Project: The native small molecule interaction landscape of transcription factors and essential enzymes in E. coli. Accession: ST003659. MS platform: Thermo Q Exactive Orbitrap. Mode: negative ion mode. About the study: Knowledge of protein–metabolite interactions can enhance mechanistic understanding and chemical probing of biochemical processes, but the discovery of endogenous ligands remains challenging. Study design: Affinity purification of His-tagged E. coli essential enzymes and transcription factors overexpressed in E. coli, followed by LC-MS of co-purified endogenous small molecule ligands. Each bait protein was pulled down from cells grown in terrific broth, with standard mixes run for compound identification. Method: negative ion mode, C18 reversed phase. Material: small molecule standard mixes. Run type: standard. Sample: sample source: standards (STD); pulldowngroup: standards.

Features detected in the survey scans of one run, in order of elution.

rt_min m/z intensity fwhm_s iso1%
0.08 532.819 5.6e3 20 -
0.10 260.993 5.6e3 12 -
0.13 532.777 6.1e3 22 -
0.13 352.883 5.1e3 9 -
0.13 159.938 4.7e3 19 -
0.15 540.828 5.4e3 9 -
0.17 202.996 7.2e3 15 -
0.17 170.067 6.1e3 11 -
0.17 295.947 4.7e3 8 -
0.19 241.910 5.1e3 7 -
0.19 199.097 5.1e3 12 -
0.21 228.930 5.2e3 9 -
0.22 224.971 6.5e3 12 -
0.22 177.951 6.2e3 9 -
0.22 154.959 5.4e3 8 -
0.24 360.869 7.0e3 15 -
0.24 170.045 6.1e3 20 -
0.24 257.909 4.8e3 14 -
0.24 375.845 4.6e3 9 -
0.26 181.071 5.5e3 17 -
0.26 255.196 4.5e3 13 -
0.26 202.116 4.2e3 10 -
0.28 282.892 6.6e3 8 -
0.28 488.790 6.2e3 9 -
0.28 156.051 6.0e3 10 -
0.28 242.887 5.6e3 13 -
0.28 398.868 4.9e3 9 -
0.28 182.961 4.8e3 9 -
0.28 150.953 4.1e3 10 -
0.30 183.138 6.4e3 17 -
0.30 626.757 5.2e3 7 -
0.32 241.933 5.3e3 9 -
0.33 318.907 5.6e3 18 -
0.33 227.092 4.0e3 7 -
0.33 168.919 3.9e3 6 -
0.33 167.143 3.7e3 6 -
0.37 208.943 1.7e4 4 -
0.37 201.801 7.4e3 12 -
0.37 418.791 6.2e3 10 -
0.37 217.849 5.8e3 4 -
